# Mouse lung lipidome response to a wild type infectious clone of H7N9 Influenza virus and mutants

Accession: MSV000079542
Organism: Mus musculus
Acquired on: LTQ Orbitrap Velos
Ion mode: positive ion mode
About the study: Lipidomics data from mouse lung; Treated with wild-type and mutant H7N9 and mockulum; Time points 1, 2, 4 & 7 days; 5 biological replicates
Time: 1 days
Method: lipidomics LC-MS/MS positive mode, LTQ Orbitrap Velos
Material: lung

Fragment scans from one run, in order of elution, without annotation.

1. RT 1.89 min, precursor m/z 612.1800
149.044 <31>
221.083 <34>
239.094 <16>
285.008 <32>
287.006 <21>
299.060 <20>
301.056 <16>
355.068 <66>
356.068 <39>
357.066 <100>

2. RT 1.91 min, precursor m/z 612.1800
221.036 <4>
281.139 <5>
283.048 <6>
355.098 <42>
356.098 <39>
357.073 <100>
373.160 <5>
491.097 <4>
579.231 <9>
595.115 <5>

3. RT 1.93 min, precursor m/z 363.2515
99.117 <40>
148.961 <23>
246.987 <100>
265.083 <21>
286.978 <4>
304.108 <3>
321.852 <5>
340.800 <4>
345.185 <22>
346.012 <9>

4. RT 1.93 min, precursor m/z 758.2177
149.044 <68>
221.083 <53>
225.042 <36>
239.093 <27>
281.050 <87>
299.060 <100>
341.017 <53>
355.069 <48>
359.027 <73>
415.035 <52>

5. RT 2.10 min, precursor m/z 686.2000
341.050 <8>
343.063 <18>
354.995 <19>
356.096 <10>
357.128 <13>
371.198 <8>
429.100 <53>
430.253 <40>
431.079 <100>
669.043 <7>

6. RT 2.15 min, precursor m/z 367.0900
291.184 <10>
307.075 <7>
308.976 <100>
309.846 <5>
322.327 <8>
326.919 <5>
331.322 <6>
340.034 <46>
349.324 <35>
350.046 <5>

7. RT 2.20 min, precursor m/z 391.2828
113.057 <30>
149.004 <100>
167.016 <30>
261.009 <24>
278.038 <1>
279.150 <90>
280.040 <2>
328.231 <2>
346.370 <1>
373.245 <5>

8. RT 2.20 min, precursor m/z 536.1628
149.044 <58>
167.055 <12>
221.083 <12>
223.062 <11>
281.050 <77>
299.060 <100>
341.016 <11>
344.975 <24>
359.027 <17>
415.035 <45>

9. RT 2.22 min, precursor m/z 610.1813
149.044 <15>
221.083 <29>
239.093 <12>
281.050 <15>
285.008 <29>
299.060 <19>
355.068 <100>
400.982 <12>
415.034 <9>
418.994 <6>

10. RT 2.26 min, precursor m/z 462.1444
123.085 <2>
381.245 <6>
399.167 <14>
400.785 <2>
402.093 <3>
417.231 <3>
418.275 <2>
444.418 <12>
445.150 <100>
446.229 <2>

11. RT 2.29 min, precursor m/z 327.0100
96.102 <1>
98.984 <100>
109.144 <1>
110.007 <1>
117.084 <1>
132.997 <2>
174.991 <30>
176.923 <1>
194.781 <1>
250.999 <4>

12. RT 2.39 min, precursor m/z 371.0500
110.999 <6>
128.997 <23>
146.929 <25>
195.014 <8>
241.048 <22>
259.100 <100>
326.180 <6>
328.960 <32>
353.191 <11>
355.074 <25>

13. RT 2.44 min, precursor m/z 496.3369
104.122 <4>
183.970 <25>
258.163 <2>
351.207 <1>
433.359 <6>
435.822 <2>
451.377 <8>
469.370 <2>
478.320 <100>
479.399 <11>

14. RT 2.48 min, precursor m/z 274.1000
98.975 <2>
116.968 <2>
201.016 <8>
203.031 <100>
214.084 <8>
229.045 <1>
231.062 <5>

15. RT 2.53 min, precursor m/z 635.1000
288.068 <23>
305.979 <69>
329.965 <13>
500.050 <100>
501.180 <7>
537.152 <8>
553.354 <7>
571.330 <8>
617.053 <49>
618.063 <8>

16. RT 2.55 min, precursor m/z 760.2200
281.010 <69>
282.043 <34>
283.080 <43>
355.116 <18>
429.051 <20>
431.139 <37>
503.184 <17>
504.167 <46>
505.167 <100>
743.481 <15>

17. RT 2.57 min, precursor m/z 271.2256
197.188 <12>
198.977 <12>
213.077 <13>
215.066 <11>
225.191 <36>
229.071 <11>
235.145 <39>
240.866 <11>
252.985 <100>
254.081 <46>

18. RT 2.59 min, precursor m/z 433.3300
275.273 <16>
289.223 <49>
319.039 <17>
320.921 <100>
322.908 <75>
370.202 <14>
388.187 <22>
389.253 <20>
415.219 <37>
416.362 <16>

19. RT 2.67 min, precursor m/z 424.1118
210.018 <34>
282.099 <3>
306.018 <23>
314.110 <58>
374.106 <3>
378.105 <3>
379.277 <3>
392.108 <100>
406.296 <9>
407.363 <2>

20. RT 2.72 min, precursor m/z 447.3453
99.045 <9>
289.152 <41>
307.232 <18>
384.282 <9>
391.213 <100>
402.113 <38>
415.306 <10>
429.277 <38>
430.286 <70>
431.147 <37>

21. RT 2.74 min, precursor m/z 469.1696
405.312 <10>
406.066 <13>
423.476 <21>
424.163 <87>
425.203 <13>
432.974 <11>
437.154 <22>
451.135 <100>
452.211 <66>
460.550 <13>

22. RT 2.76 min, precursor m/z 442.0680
197.094 <36>
245.914 <23>
346.090 <19>
361.338 <11>
364.077 <94>
379.343 <33>
397.183 <37>
410.072 <86>
424.152 <100>
425.161 <13>

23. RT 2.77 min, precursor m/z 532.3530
319.108 <5>
375.171 <100>
431.233 <80>
487.295 <28>
532.353 <5>

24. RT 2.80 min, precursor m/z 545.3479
245.172 <21>
313.216 <21>
470.263 <28>
475.949 <33>
482.438 <19>
487.380 <29>
502.370 <19>
527.573 <100>
529.313 <20>
545.355 <37>

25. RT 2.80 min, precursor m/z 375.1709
263.046 <100>
319.108 <85>
375.171 <19>

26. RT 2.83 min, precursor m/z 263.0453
104.032 <13>
165.115 <33>
173.198 <13>
181.066 <14>
183.077 <14>
184.951 <20>
188.149 <16>
190.053 <14>
199.069 <11>
245.076 <100>

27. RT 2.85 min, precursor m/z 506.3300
320.109 <18>
321.113 <13>
348.048 <4>
375.167 <14>
376.174 <61>
377.176 <100>
386.718 <4>
387.177 <6>
431.222 <5>
433.239 <14>

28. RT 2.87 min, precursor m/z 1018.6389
518.497 <32>
534.330 <33>
587.293 <27>
704.505 <21>
838.653 <23>
962.571 <21>
974.535 <31>
999.368 <100>
1000.627 <70>
1001.635 <76>

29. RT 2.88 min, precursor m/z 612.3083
126.021 <4>
319.108 <6>
375.170 <100>
431.233 <53>
487.295 <11>

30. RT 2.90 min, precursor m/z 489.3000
209.770 <2>
319.106 <9>
320.112 <15>
321.113 <17>
366.750 <2>
375.168 <14>
376.174 <66>
377.177 <100>
432.238 <3>
433.240 <15>

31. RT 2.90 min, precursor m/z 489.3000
375.243 <1>
376.208 <8>
377.186 <13>
431.355 <3>
432.298 <31>
433.286 <100>
471.296 <1>

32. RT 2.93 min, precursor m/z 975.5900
319.082 <12>
375.169 <51>
376.125 <48>
377.174 <18>
431.254 <33>
432.215 <41>
433.166 <26>
487.249 <64>
488.269 <100>
489.270 <61>

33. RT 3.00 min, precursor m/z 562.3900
106.847 <7>
108.999 <5>
118.031 <7>
146.026 <26>
170.003 <5>
375.171 <100>
431.232 <66>
451.145 <5>
463.164 <6>
487.293 <17>

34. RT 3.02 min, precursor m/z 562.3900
417.196 <6>
481.429 <5>
487.306 <100>
488.264 <6>
499.390 <12>
502.374 <6>
517.285 <8>
543.658 <7>
544.391 <38>
545.362 <14>

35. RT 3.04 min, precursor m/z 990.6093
487.455 <35>
630.385 <17>
712.657 <19>
832.571 <15>
881.311 <22>
882.358 <21>
892.603 <20>
946.330 <26>
972.677 <100>
973.469 <17>

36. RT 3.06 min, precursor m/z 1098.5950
665.613 <15>
841.779 <22>
845.219 <23>
969.807 <15>
1027.951 <14>
1038.821 <21>
1055.054 <15>
1062.966 <17>
1079.973 <31>
1080.846 <100>

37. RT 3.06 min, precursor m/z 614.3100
126.021 <4>
319.108 <31>
320.111 <14>
321.113 <10>
375.170 <100>
376.173 <51>
377.176 <61>
431.233 <9>
432.238 <3>
433.238 <7>

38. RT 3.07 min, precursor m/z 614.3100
431.239 <8>
432.316 <4>
433.252 <8>
487.313 <92>
488.312 <22>
489.320 <100>
490.381 <2>
533.499 <1>
596.490 <3>
597.475 <3>

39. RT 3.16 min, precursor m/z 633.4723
264.328 <18>
293.309 <16>
500.265 <18>
508.299 <14>
570.348 <26>
588.374 <27>
597.570 <22>
614.802 <38>
615.506 <100>
616.517 <34>

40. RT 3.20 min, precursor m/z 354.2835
103.066 <100>
175.111 <75>
309.259 <2>
318.356 <1>
319.324 <1>
335.386 <2>
336.376 <9>
337.252 <32>

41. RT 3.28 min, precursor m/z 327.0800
89.061 <12>
133.047 <43>
174.965 <12>
177.067 <25>
221.106 <13>
239.174 <10>
250.999 <100>
283.262 <9>
309.212 <25>
310.174 <7>

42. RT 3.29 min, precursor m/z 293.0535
124.132 <3>
196.996 <36>
215.000 <95>
222.172 <4>
236.295 <3>
242.965 <15>
248.234 <5>
260.998 <100>
274.325 <5>
275.072 <73>

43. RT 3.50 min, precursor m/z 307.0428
164.012 <3>
167.043 <4>
174.967 <100>
235.194 <2>
247.073 <16>
249.222 <2>
264.240 <3>
277.274 <2>
289.199 <22>
290.055 <13>

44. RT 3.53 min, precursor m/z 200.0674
124.141 <3>
128.145 <3>
139.963 <35>
140.971 <31>
157.951 <36>
159.001 <100>
168.131 <3>
172.046 <2>
182.155 <15>
183.125 <10>

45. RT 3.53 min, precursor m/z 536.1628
149.044 <54>
167.054 <12>
221.083 <11>
223.062 <10>
281.050 <75>
299.060 <100>
341.017 <10>
344.975 <22>
359.027 <15>
415.035 <45>

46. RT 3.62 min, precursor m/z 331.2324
110.075 <1>
116.018 <1>
185.064 <100>
187.078 <10>
199.113 <22>
256.162 <13>

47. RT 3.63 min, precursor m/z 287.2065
155.036 <12>
172.129 <2>
176.985 <14>
187.098 <1>
215.207 <1>
227.031 <2>
244.262 <1>
255.115 <100>
269.179 <5>
270.119 <12>

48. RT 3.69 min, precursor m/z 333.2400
185.118 <70>
186.094 <100>
187.090 <57>
188.093 <7>
189.096 <5>
199.100 <10>
200.111 <13>
201.103 <11>
257.180 <17>
258.187 <12>

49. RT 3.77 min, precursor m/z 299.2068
155.070 <12>
184.214 <3>
185.109 <3>
198.132 <100>
199.169 <5>
239.200 <4>
255.254 <3>
256.138 <13>
267.151 <11>
281.209 <15>

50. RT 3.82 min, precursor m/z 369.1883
107.061 <5>
116.070 <20>
185.127 <16>
187.144 <16>
199.143 <11>
236.128 <14>
327.077 <100>
353.204 <7>
369.185 <26>

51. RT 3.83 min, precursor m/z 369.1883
269.132 <22>
309.200 <21>
324.230 <24>
325.272 <18>
327.145 <54>
333.362 <19>
337.197 <100>
351.215 <74>
352.243 <44>
360.444 <18>

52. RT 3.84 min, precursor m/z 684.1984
149.044 <28>
221.083 <38>
225.042 <33>
239.094 <16>
285.009 <18>
299.060 <14>
341.017 <69>
355.068 <72>
359.027 <100>
429.086 <37>

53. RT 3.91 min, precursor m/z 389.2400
185.167 <5>
199.089 <16>
243.091 <11>
245.201 <3>
288.158 <100>
289.363 <4>
314.124 <7>
357.192 <10>
371.248 <5>
372.161 <9>

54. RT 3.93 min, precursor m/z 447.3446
141.067 <84>
148.979 <12>
197.167 <10>
289.093 <100>
307.215 <51>
357.201 <8>
415.268 <13>
429.285 <25>
430.266 <32>
431.074 <92>

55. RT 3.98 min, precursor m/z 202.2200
114.071 <16>
116.061 <8>
142.074 <100>
156.096 <2>
158.991 <4>
160.062 <7>
161.054 <7>
170.155 <15>
172.085 <6>
185.139 <45>

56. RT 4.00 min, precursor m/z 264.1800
200.815 <30>
205.080 <10>
219.237 <26>
221.194 <15>
228.251 <14>
231.264 <18>
232.215 <38>
234.749 <10>
246.204 <100>
247.162 <55>

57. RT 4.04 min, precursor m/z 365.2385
156.138 <6>
174.148 <100>
224.102 <3>
232.190 <2>
256.128 <28>
288.154 <4>

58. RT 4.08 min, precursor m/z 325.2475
237.175 <2>
247.199 <2>
255.131 <10>
262.234 <3>
272.163 <25>
273.156 <17>
290.166 <100>
291.124 <13>
307.193 <30>
308.192 <70>

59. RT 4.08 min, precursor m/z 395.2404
98.096 <5>
110.096 <5>
116.070 <11>
166.062 <11>
185.127 <100>
187.143 <12>
199.143 <4>
230.185 <11>
249.135 <9>
395.240 <13>

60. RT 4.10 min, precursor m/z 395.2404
185.056 <100>
187.090 <16>
199.115 <9>
230.144 <18>
244.126 <15>
249.059 <32>
256.080 <21>
263.098 <56>
320.241 <11>
377.340 <12>

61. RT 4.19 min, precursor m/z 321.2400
106.850 <2>
116.070 <21>
117.073 <9>
118.074 <7>
187.143 <83>
188.147 <83>
189.149 <94>
202.844 <1>
208.787 <2>
321.238 <100>

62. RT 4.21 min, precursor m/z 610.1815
149.044 <15>
221.083 <28>
239.093 <13>
281.050 <13>
285.008 <30>
299.060 <18>
355.068 <100>
400.983 <10>
415.035 <9>
418.993 <6>

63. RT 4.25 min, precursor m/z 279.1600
148.951 <20>
163.168 <3>
167.043 <4>
205.028 <100>
219.106 <4>
235.147 <3>
243.159 <3>
247.169 <4>
261.182 <29>
262.103 <4>

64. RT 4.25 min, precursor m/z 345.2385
116.070 <100>
117.073 <55>
118.074 <27>
185.127 <5>
199.143 <5>
200.147 <6>
201.159 <35>
202.162 <42>
203.164 <42>
345.239 <6>

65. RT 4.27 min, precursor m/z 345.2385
116.094 <4>
117.147 <3>
199.103 <10>
200.155 <13>
201.119 <68>
202.134 <83>
203.162 <100>
270.222 <3>
300.248 <3>
327.281 <9>

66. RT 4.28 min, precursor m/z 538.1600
149.044 <84>
151.041 <26>
281.050 <62>
282.051 <28>
283.047 <60>
299.061 <90>
300.061 <41>
301.057 <100>
346.972 <29>
417.033 <89>

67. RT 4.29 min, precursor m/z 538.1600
281.016 <11>
282.057 <6>
283.021 <10>
322.250 <2>
417.062 <2>
433.306 <1>
504.254 <2>
505.150 <43>
520.524 <13>
521.158 <100>

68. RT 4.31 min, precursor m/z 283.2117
102.054 <1>
110.096 <1>
130.086 <19>
199.143 <85>
283.212 <100>

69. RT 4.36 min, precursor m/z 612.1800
149.044 <23>
221.083 <28>
285.009 <30>
286.009 <16>
287.005 <25>
299.061 <18>
355.068 <66>
356.068 <40>
357.066 <100>
402.981 <18>

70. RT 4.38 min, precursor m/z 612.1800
221.081 <5>
223.012 <5>
283.044 <5>
354.997 <59>
356.022 <47>
357.009 <100>
373.186 <7>
579.064 <10>
594.312 <9>
595.168 <11>

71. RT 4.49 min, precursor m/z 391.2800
113.060 <31>
148.944 <100>
166.956 <22>
260.289 <4>
261.099 <16>
279.067 <88>
279.776 <5>
290.219 <5>
373.217 <4>
374.281 <3>

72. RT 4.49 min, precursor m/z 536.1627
149.044 <56>
167.055 <12>
221.083 <12>
223.063 <10>
281.050 <76>
299.061 <100>
341.017 <10>
344.975 <22>
359.027 <15>
415.035 <47>

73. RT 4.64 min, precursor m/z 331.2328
110.141 <1>
185.095 <100>
187.090 <9>
199.074 <20>
252.959 <3>
254.940 <1>
256.155 <12>
313.342 <1>

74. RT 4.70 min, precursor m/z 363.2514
99.120 <28>
148.929 <24>
167.102 <5>
233.142 <6>
246.985 <100>
265.126 <17>
327.220 <6>
331.285 <6>
345.229 <32>
346.227 <16>

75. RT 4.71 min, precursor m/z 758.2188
149.044 <82>
184.072 <29>
221.083 <41>
225.042 <37>
281.050 <54>
299.061 <100>
341.017 <33>
344.974 <41>
355.067 <24>
359.028 <73>

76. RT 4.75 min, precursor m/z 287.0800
177.035 <100>
186.212 <4>
187.178 <11>
199.189 <3>
224.839 <5>
242.197 <7>
245.221 <4>
255.212 <7>
269.141 <18>
270.260 <10>

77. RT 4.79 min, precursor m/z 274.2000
128.023 <7>
144.999 <5>
173.083 <20>
202.945 <100>
211.135 <13>
229.062 <28>
230.988 <6>
242.160 <9>
256.267 <15>
257.074 <34>

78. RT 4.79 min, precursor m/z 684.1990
149.044 <28>
221.083 <33>
225.041 <29>
239.094 <17>
285.008 <17>
299.060 <18>
341.016 <61>
355.068 <60>
359.027 <100>
429.087 <32>

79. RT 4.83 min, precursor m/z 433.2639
127.133 <2>
141.126 <2>
199.079 <100>
275.032 <5>
289.201 <4>
293.103 <2>
320.955 <12>
322.858 <7>
401.233 <58>
415.109 <3>

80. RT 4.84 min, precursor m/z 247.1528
124.086 <4>
143.010 <6>
157.026 <12>
159.006 <5>
171.017 <6>
187.037 <5>
201.016 <29>
202.021 <4>
203.031 <100>
204.035 <23>

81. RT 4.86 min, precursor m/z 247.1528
131.063 <7>
149.153 <17>
163.066 <8>
186.980 <10>
191.213 <9>
203.047 <100>
204.093 <33>
205.104 <10>
219.168 <12>
229.095 <100>

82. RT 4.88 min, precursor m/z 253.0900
121.060 <3>
137.062 <4>
151.173 <7>
177.139 <7>
193.067 <7>
195.058 <27>
197.174 <10>
207.084 <15>
211.046 <10>
235.146 <100>

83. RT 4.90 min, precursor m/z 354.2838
103.052 <100>
175.063 <77>
267.073 <3>
291.110 <5>
296.311 <3>
309.082 <17>
310.197 <3>
319.175 <3>
336.174 <19>
337.187 <33>

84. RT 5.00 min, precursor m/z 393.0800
98.984 <2>
141.069 <4>
151.015 <6>
155.010 <4>
163.015 <9>
175.015 <7>
227.046 <3>
239.046 <5>
337.022 <100>
393.085 <42>

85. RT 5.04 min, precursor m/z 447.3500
85.047 <25>
99.119 <21>
141.030 <90>
289.061 <95>
307.155 <57>
384.241 <18>
402.273 <20>
429.195 <25>
430.264 <11>
431.142 <100>

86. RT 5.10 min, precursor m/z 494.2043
261.059 <14>
373.181 <25>
413.176 <18>
449.289 <100>
450.907 <19>
462.151 <18>
465.469 <16>
466.406 <15>
476.219 <64>
477.244 <33>

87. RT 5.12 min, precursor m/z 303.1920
171.137 <15>
187.062 <14>
233.028 <1>
239.249 <2>
245.018 <2>
257.170 <2>
258.226 <2>
267.234 <2>
285.171 <100>
286.222 <3>

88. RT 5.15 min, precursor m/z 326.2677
245.102 <8>
250.904 <100>
263.210 <15>
267.126 <9>
281.178 <28>
282.088 <15>
290.155 <8>
291.111 <11>
308.177 <57>
309.165 <23>

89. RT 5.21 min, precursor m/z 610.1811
149.044 <17>
221.083 <27>
239.093 <14>
281.050 <13>
285.008 <30>
299.060 <19>
355.068 <100>
400.983 <11>
415.035 <9>
418.993 <6>

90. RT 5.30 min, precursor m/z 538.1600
149.044 <100>
151.041 <31>
281.050 <70>
282.050 <26>
283.047 <71>
299.060 <75>
300.061 <42>
301.057 <92>
346.973 <42>
417.034 <28>

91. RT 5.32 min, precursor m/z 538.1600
281.053 <9>
282.085 <5>
283.121 <12>
299.166 <2>
347.378 <2>
493.257 <3>
505.114 <37>
519.312 <2>
521.080 <100>
521.707 <5>

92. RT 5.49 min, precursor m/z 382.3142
103.058 <100>
175.133 <48>
309.188 <11>
319.300 <25>
323.237 <52>
337.254 <85>
347.391 <12>
350.381 <24>
364.342 <60>
365.294 <20>

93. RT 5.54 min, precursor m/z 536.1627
149.044 <57>
167.055 <10>
221.083 <13>
223.063 <9>
281.050 <71>
299.061 <100>
341.016 <11>
344.975 <22>
359.028 <14>
415.035 <45>

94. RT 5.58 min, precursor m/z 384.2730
85.106 <32>
163.092 <100>
181.177 <24>
187.126 <30>
205.168 <25>
321.282 <23>
325.143 <40>
339.179 <43>
366.303 <30>
384.276 <43>

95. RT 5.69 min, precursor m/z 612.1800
149.044 <22>
221.083 <29>
285.008 <26>
287.006 <17>
299.059 <13>
301.058 <16>
355.068 <58>
356.069 <36>
357.066 <100>
402.982 <13>

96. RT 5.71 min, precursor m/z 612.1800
281.065 <8>
355.058 <74>
356.092 <39>
357.029 <100>
371.127 <5>
373.183 <7>
549.504 <5>
579.230 <10>
594.353 <10>
595.136 <14>

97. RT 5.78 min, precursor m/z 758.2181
149.044 <63>
184.073 <38>
221.083 <37>
225.043 <28>
281.050 <86>
299.061 <100>
341.017 <45>
355.069 <41>
359.027 <74>
415.035 <56>

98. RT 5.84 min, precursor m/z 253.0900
153.093 <6>
179.115 <5>
193.172 <13>
195.028 <24>
197.098 <14>
207.213 <16>
210.040 <4>
211.057 <29>
217.163 <25>
235.190 <100>

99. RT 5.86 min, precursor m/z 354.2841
103.044 <100>
175.017 <73>
267.077 <2>
291.224 <2>
301.263 <1>
309.268 <9>
318.354 <2>
319.289 <2>
325.278 <1>
337.238 <34>

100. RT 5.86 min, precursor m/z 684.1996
149.044 <27>
221.083 <34>
225.042 <28>
239.094 <17>
285.008 <18>
299.061 <15>
341.016 <65>
355.068 <57>
359.027 <100>
429.086 <36>
